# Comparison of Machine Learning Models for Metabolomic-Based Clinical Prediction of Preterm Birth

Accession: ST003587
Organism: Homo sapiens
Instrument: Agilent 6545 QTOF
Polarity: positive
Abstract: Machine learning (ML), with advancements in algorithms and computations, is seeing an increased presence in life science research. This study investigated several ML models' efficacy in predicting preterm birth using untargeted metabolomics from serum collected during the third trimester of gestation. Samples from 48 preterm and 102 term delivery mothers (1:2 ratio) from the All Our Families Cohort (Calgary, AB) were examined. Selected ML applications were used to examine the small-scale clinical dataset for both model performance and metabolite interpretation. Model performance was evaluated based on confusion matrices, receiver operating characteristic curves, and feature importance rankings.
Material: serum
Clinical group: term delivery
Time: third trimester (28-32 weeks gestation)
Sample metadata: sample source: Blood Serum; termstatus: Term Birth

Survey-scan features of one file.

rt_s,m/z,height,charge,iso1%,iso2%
250,265.118,2.0e3,1,12,-
252,539.268,1.7e3,2,66,-
253,215.126,3.1e5,1,6,-
253,277.095,5.3e3,-,-,-
253,116.049,3.0e3,-,-,-
253,407.188,3.2e3,1,14,-
254,239.125,2.6e3,1,11,-
254,269.135,2.6e3,1,14,-
255,603.790,8.3e3,2,53,-
255,510.758,3.0e3,2,50,-
256,477.229,1.8e3,1,25,-
256,675.816,4.3e3,2,66,-
256,749.419,1.6e3,1,40,-
256,632.300,2.6e3,2,71,-
257,499.288,1.3e4,1,20,3
257,289.161,4.2e3,1,12,-
257,223.144,2.1e3,-,-,-
257,319.172,1.3e4,1,10,-
259,237.109,6.1e3,1,10,-
259,234.110,4.9e3,1,11,-
259,175.034,2.5e3,-,-,-
259,211.093,2.2e3,-,-,-
259,437.234,1.1e4,1,16,3
260,596.340,2.0e3,-,-,-
260,174.068,2.1e3,1,14,35
261,733.330,8.5e3,2,73,-
261,156.081,3.5e3,-,-,-
261,501.871,1.9e3,3,65,-
262,196.094,3.2e3,-,-,-
263,333.151,3.6e3,1,12,-
263,253.104,1.8e3,1,15,-
264,451.213,1.6e3,1,17,-
265,521.255,1.7e3,1,25,-
267,275.136,1.7e3,-,-,-
268,481.260,6.3e3,1,15,-
270,363.198,2.1e4,1,10,2
270,245.135,1.7e4,1,7,-
270,197.078,1.2e4,1,7,-
270,333.187,3.4e3,1,15,-
271,241.104,1.7e3,-,-,-
273,199.094,1.2e4,1,6,-
273,259.151,2.4e3,-,-,-
273,279.170,1.0e4,1,13,-
274,235.094,6.5e3,1,11,-
275,610.356,1.4e4,1,24,5
275,377.177,1.7e3,1,18,-
276,239.125,6.8e3,1,9,-
276,257.135,2.5e3,-,-,-
276,525.287,3.8e3,1,21,-
278,177.100,1.3e5,1,6,-
278,155.118,5.7e3,1,9,-
279,255.120,3.5e3,1,13,-
280,407.224,1.8e4,1,11,2
280,195.099,3.4e3,-,-,-
281,377.213,2.4e3,1,18,-
282,721.424,7.9e3,1,31,7
282,257.136,6.4e3,1,9,-
282,269.099,4.4e3,1,12,-
283,313.154,2.1e4,1,14,2
283,569.313,2.2e3,1,21,-
284,256.190,2.0e3,1,20,-
284,452.736,5.6e3,2,48,-
285,303.177,2.7e3,1,12,-
286,832.492,5.4e3,1,42,10
288,253.104,2.4e3,1,15,-
288,269.135,2.8e3,1,11,-
289,139.075,4.2e3,1,9,-
289,451.250,1.0e4,1,15,-
290,241.104,3.7e3,1,14,-
291,943.560,2.8e3,1,49,19
292,121.051,4.2e4,1,4,-
292,194.115,3.7e3,1,10,-
292,225.073,3.0e3,1,12,-
292,225.109,1.7e3,-,-,-
292,116.106,5.9e3,1,8,-
293,229.104,1.6e3,-,-,-
296,347.203,3.8e3,-,-,-
296,199.094,1.8e3,-,-,-
296,243.120,2.7e3,1,11,-
297,191.068,5.5e3,1,8,-
297,495.276,4.2e3,1,16,-
298,205.083,2.9e3,-,-,-
299,213.146,5.0e3,1,12,-
301,121.051,3.7e4,-,-,-
301,109.101,1.6e3,-,-,-
303,193.084,1.8e4,1,8,-
303,205.083,3.8e3,-,-,-
303,255.119,6.1e3,1,11,-
304,391.229,3.0e3,-,-,-
304,247.093,1.7e3,-,-,-
304,271.151,6.7e3,1,11,-
305,177.088,1.7e3,-,-,-
306,128.107,9.3e3,1,8,-
306,251.185,1.9e3,1,14,-
306,273.167,1.2e5,1,8,1
307,232.985,3.6e3,-,-,-
312,142.122,9.9e3,1,7,-
313,210.065,1.6e3,-,-,-
313,188.084,5.8e3,-,-,-
313,207.099,3.0e3,1,9,-
313,190.081,1.6e3,-,-,-
314,435.255,2.2e3,1,20,-
314,271.115,2.1e3,1,14,-
315,239.089,1.2e4,1,8,-
315,251.125,2.8e3,-,-,-
315,229.141,9.2e4,1,7,1
315,709.775,2.5e3,2,67,-
315,720.766,2.2e3,2,73,-
316,130.122,2.3e3,-,-,-
316,717.757,2.2e3,2,66,-
316,698.785,2.2e3,2,66,-
317,297.129,1.6e3,-,-,-
318,271.151,2.5e4,1,8,-
322,227.125,1.9e3,-,-,-
323,361.218,2.5e3,-,-,-
324,111.080,2.0e3,-,-,-
325,219.099,4.3e3,1,14,-
325,193.084,5.8e3,1,10,-
327,185.115,1.8e5,1,5,-
330,241.204,4.6e3,2,29,-
330,405.244,3.1e3,1,21,-
331,313.161,5.1e3,1,14,-
332,255.119,7.4e3,1,10,-
335,160.991,1.8e3,-,-,-
335,257.136,1.3e5,1,7,1
335,241.068,5.1e3,1,9,-
337,285.166,3.3e3,1,14,-
337,449.271,2.6e3,-,-,-
337,271.115,2.2e3,-,-,-
337,249.109,1.9e3,-,-,-
338,173.117,1.2e4,1,8,-
338,210.101,6.7e3,2,18,-
338,131.002,4.3e3,-,-,-
338,99.080,2.2e3,-,-,-
338,275.080,5.8e3,1,10,-
338,135.555,4.4e3,-,-,-
338,213.109,3.3e3,1,12,-
338,292.070,2.4e3,-,-,-
338,172.028,1.7e3,-,-,-
338,195.099,6.2e3,1,8,-
340,251.137,2.5e3,1,13,-
342,179.104,5.1e3,1,8,-
342,493.297,1.8e3,-,-,-
343,229.141,3.6e4,1,8,-
344,287.146,7.0e3,1,10,-
344,333.143,2.0e3,1,24,-
346,285.167,7.8e4,1,9,1
346,255.120,1.8e4,1,9,-
346,245.174,1.7e3,-,-,-
347,205.060,1.1e4,1,5,-
347,331.208,6.1e3,1,14,-
350,136.056,1.8e3,-,-,-
350,135.555,1.6e4,1,3,3
350,131.002,1.0e4,-,-,-
350,107.967,2.0e3,-,-,-
350,212.098,1.7e3,2,22,-
351,210.102,1.2e5,2,16,-
351,305.162,1.0e5,2,24,-
351,213.110,5.0e4,1,6,1
351,465.200,3.2e4,1,13,2
351,275.080,2.9e4,1,6,1
351,173.117,2.3e4,1,7,-
351,482.190,1.2e4,1,15,-
351,292.070,8.3e3,1,9,-
351,434.158,5.5e3,1,24,-
351,172.028,3.8e3,-,-,-
351,191.127,3.6e3,1,11,-
351,247.085,3.5e3,-,-,-
351,405.205,2.9e3,1,17,-
351,71.085,2.1e3,-,-,-
351,218.087,2.1e3,2,19,-
351,281.097,2.1e3,-,-,-
351,343.067,1.7e3,-,-,-
351,425.211,1.6e3,1,17,-
351,99.080,5.2e3,-,-,-
351,188.000,2.6e3,-,-,-
351,235.092,2.3e3,-,-,-
351,202.113,2.0e3,2,37,-
351,297.172,1.8e3,2,44,-
351,360.056,1.7e3,-,-,-
353,239.125,2.1e3,-,-,-
354,130.122,6.4e3,1,8,-
354,221.114,8.8e3,1,11,-
355,171.149,6.3e3,1,8,-
355,193.131,5.0e3,1,12,-
355,207.099,1.7e3,-,-,-
357,199.131,8.7e3,1,8,-
357,285.166,5.0e3,-,-,-
357,233.078,3.1e4,1,8,-
359,419.260,1.6e3,1,21,-
359,333.143,1.7e3,1,21,-
359,68.993,1.6e3,-,-,-
363,213.109,2.9e3,1,12,-
363,463.286,1.8e3,1,27,-
364,203.104,2.8e3,1,10,-
364,199.131,7.3e4,1,5,1
366,269.136,1.2e4,1,10,-
367,239.088,2.9e3,-,-,-
368,507.312,1.8e3,-,-,-
368,283.151,1.6e3,-,-,-
370,213.109,3.6e3,-,-,-
376,221.114,2.4e3,-,-,-
377,205.131,4.4e3,1,13,-
377,269.135,8.6e3,1,10,-
378,144.138,2.1e3,-,-,-
383,222.146,1.7e3,-,-,-
386,180.102,6.6e3,1,9,-
387,389.250,2.2e3,-,-,-
387,315.177,2.0e4,1,9,2
392,191.104,2.2e3,-,-,-
394,237.146,2.2e3,1,16,-
395,227.103,1.7e3,-,-,-
395,194.118,1.2e4,1,11,-
396,233.114,3.1e3,1,14,-
397,224.127,3.0e3,1,12,-
398,255.156,3.1e3,1,13,-
398,283.151,9.6e3,1,12,-
400,241.177,3.5e3,1,11,-
402,313.161,1.8e3,-,-,-
404,263.161,2.4e3,1,18,-
408,144.139,5.6e3,1,9,-
410,269.136,5.3e3,1,10,-
411,311.182,5.5e3,1,13,-
415,235.130,3.8e4,1,9,-
415,237.146,3.1e3,1,15,-
415,241.075,1.8e3,-,-,-
416,225.110,1.4e4,1,9,-
416,247.091,4.6e3,1,10,-
416,141.554,3.7e3,-,-,-
416,185.117,2.3e3,-,-,-
416,266.172,5.5e3,1,14,-
418,213.146,1.8e3,-,-,-
419,299.109,4.7e3,1,11,-
423,447.291,2.6e3,1,20,-
424,261.109,1.0e4,1,11,-
426,213.146,2.7e4,1,8,-
426,279.156,1.7e3,-,-,-
427,315.176,7.4e3,1,12,-
431,297.167,2.5e5,1,12,1
431,177.583,3.7e3,2,22,-
431,319.148,3.0e3,1,13,-
431,157.070,1.9e3,2,21,-
432,275.184,9.1e3,1,13,-
432,257.174,8.9e3,1,13,-
435,163.075,2.1e3,-,-,-
436,149.570,4.6e3,-,-,-
436,201.148,4.2e3,1,11,-
436,303.110,3.1e3,1,11,-
436,241.140,2.3e3,-,-,-
436,238.132,2.3e3,2,27,-
436,131.001,1.7e3,-,-,-
440,101.949,1.7e3,-,-,-
441,207.135,1.4e4,1,8,-
442,261.110,4.1e5,1,11,1
442,163.075,2.2e3,-,-,-
442,239.127,2.4e3,-,-,-
443,395.203,3.5e4,1,13,2
444,227.125,3.9e4,1,7,-
444,274.273,1.2e4,1,14,-
446,131.001,6.0e3,-,-,-
447,238.133,6.3e4,2,21,-
447,347.208,4.2e4,2,27,-
447,241.141,3.5e4,1,7,1
447,521.262,1.2e4,1,17,4
447,201.148,8.5e3,1,10,-
447,320.100,6.3e3,1,11,-
447,538.252,5.7e3,1,18,-
447,490.221,4.0e3,1,27,-
447,219.159,3.4e3,1,10,-
447,459.291,2.1e3,1,22,-
447,309.128,1.9e3,-,-,-
447,251.125,1.8e3,-,-,-
447,57.069,1.6e3,-,-,-
447,149.570,2.4e4,-,-,-
447,303.111,1.9e4,1,8,-
447,283.151,6.4e3,-,-,-
447,127.112,3.9e3,1,11,-
447,150.072,3.1e3,-,-,-
447,172.028,2.4e3,-,-,-
447,170.083,2.4e3,-,-,-
451,263.161,2.8e3,1,17,-
451,283.151,8.6e3,1,15,-
454,407.203,4.0e3,1,16,-
455,259.093,3.6e3,1,12,-
456,192.138,1.6e4,1,10,-
457,214.120,1.7e4,1,10,-
459,505.333,2.9e3,1,21,-
462,355.208,5.6e3,1,15,-
463,250.178,3.2e4,1,11,-
463,228.196,2.5e3,-,-,-
463,101.949,2.1e3,-,-,-
465,259.093,7.9e3,1,11,-
465,311.182,4.9e3,1,13,-
466,84.959,1.9e3,-,-,-
466,351.176,1.9e3,1,19,-
469,142.976,1.7e3,-,-,-
471,158.154,1.2e4,1,7,-
472,230.248,1.6e3,-,-,-
477,241.029,7.3e3,1,10,-
477,170.027,4.8e3,2,22,-
478,149.514,7.4e3,-,-,-
478,224.074,4.7e3,1,11,-
479,407.203,3.3e4,1,13,2
481,271.188,5.6e3,1,14,-
485,297.166,2.9e3,1,18,-
487,407.203,2.4e4,1,14,-
488,255.156,1.9e3,-,-,-
489,158.962,4.3e3,-,-,-
493,302.304,1.8e3,1,18,-
494,263.161,2.6e3,1,20,-
494,563.375,2.5e3,1,27,-
494,240.120,1.8e3,-,-,-
495,174.128,5.8e3,-,-,-
495,220.133,2.7e4,1,9,-
496,409.161,1.9e4,1,17,3
498,325.197,4.6e3,1,16,-
500,172.169,1.2e4,1,10,-
503,204.091,8.7e3,2,18,-
503,351.215,6.8e3,1,18,-
503,263.161,2.1e3,1,15,-
504,391.209,2.9e5,1,19,2
504,369.226,8.9e3,1,17,-
504,759.427,5.8e3,1,33,-
504,386.252,2.8e3,1,20,-
504,224.604,2.7e3,2,20,-
504,277.178,1.9e3,-,-,-
505,177.055,3.8e3,1,11,-
505,245.079,9.6e4,1,8,1
505,149.024,1.0e4,1,8,-
505,223.096,2.8e3,-,-,-
505,151.538,2.4e3,2,18,-
506,299.182,3.4e3,1,15,-
510,461.307,1.6e3,-,-,-
511,125.986,3.9e3,-,-,-
513,222.149,2.8e4,1,10,-
516,437.192,9.7e3,1,21,4
517,333.166,2.1e3,1,24,-
520,348.989,1.6e3,-,-,-
521,277.177,5.0e3,1,15,-
522,311.183,1.1e5,1,9,1
522,289.200,2.2e3,1,18,-
523,383.240,3.3e4,1,13,2
527,621.416,1.7e3,1,30,-
528,391.209,1.3e5,1,15,1
528,398.240,1.6e3,-,-,-
531,437.192,9.4e3,1,20,4
531,387.192,2.1e3,1,18,-
531,409.174,3.3e4,1,12,2
531,412.319,2.5e3,1,31,-
532,194.118,6.8e3,1,10,-
538,241.177,1.6e3,-,-,-
540,437.193,1.9e5,1,21,2
540,415.210,4.7e3,1,22,-
540,453.166,3.6e3,1,21,-
540,432.237,2.8e3,1,25,-
541,563.375,1.7e3,1,32,-
541,468.307,2.1e3,1,21,-
544,270.148,4.1e3,1,14,-
545,236.164,1.6e4,1,13,-
546,519.349,2.2e3,-,-,-
548,276.195,2.4e3,1,21,-
551,335.160,4.4e3,1,15,-
553,517.171,1.0e4,1,15,-
553,475.322,2.0e3,-,-,-
553,467.260,2.7e3,1,24,-
553,337.234,2.1e3,1,17,-
557,249.183,4.6e4,1,10,1
558,335.182,5.4e4,1,13,1
561,494.323,2.6e3,-,-,-
562,335.161,4.3e3,1,16,-
563,437.192,7.0e3,1,21,-
564,253.140,8.1e3,1,11,-
566,276.195,4.8e4,1,12,1
566,198.601,2.6e3,2,31,-
567,665.443,1.8e3,1,34,-
567,219.115,4.0e3,-,-,-
569,337.103,2.7e3,1,18,-
571,368.114,2.8e3,1,17,47
571,346.133,2.7e3,1,18,61
571,483.302,1.7e3,2,54,-
572,341.207,2.6e3,1,18,-
572,542.320,2.1e3,1,25,-
572,520.338,7.4e3,1,20,4
572,621.416,2.0e3,1,31,-
573,279.646,2.3e3,-,-,-
574,461.289,2.2e3,-,-,-
579,478.291,2.2e3,1,27,-
580,439.276,2.2e3,2,49,-
580,502.291,1.9e3,1,28,-
581,577.391,2.2e3,1,30,-
583,255.193,6.5e3,1,13,-
583,279.646,1.4e4,2,27,-
583,140.068,1.8e3,-,-,-
584,520.339,9.5e4,1,21,2
584,542.321,4.8e4,1,17,-
584,104.107,2.2e3,-,-,-
585,544.338,1.3e4,1,20,3
585,566.320,5.0e3,1,22,-
585,291.646,3.1e3,2,32,-
586,417.263,1.9e3,2,49,-
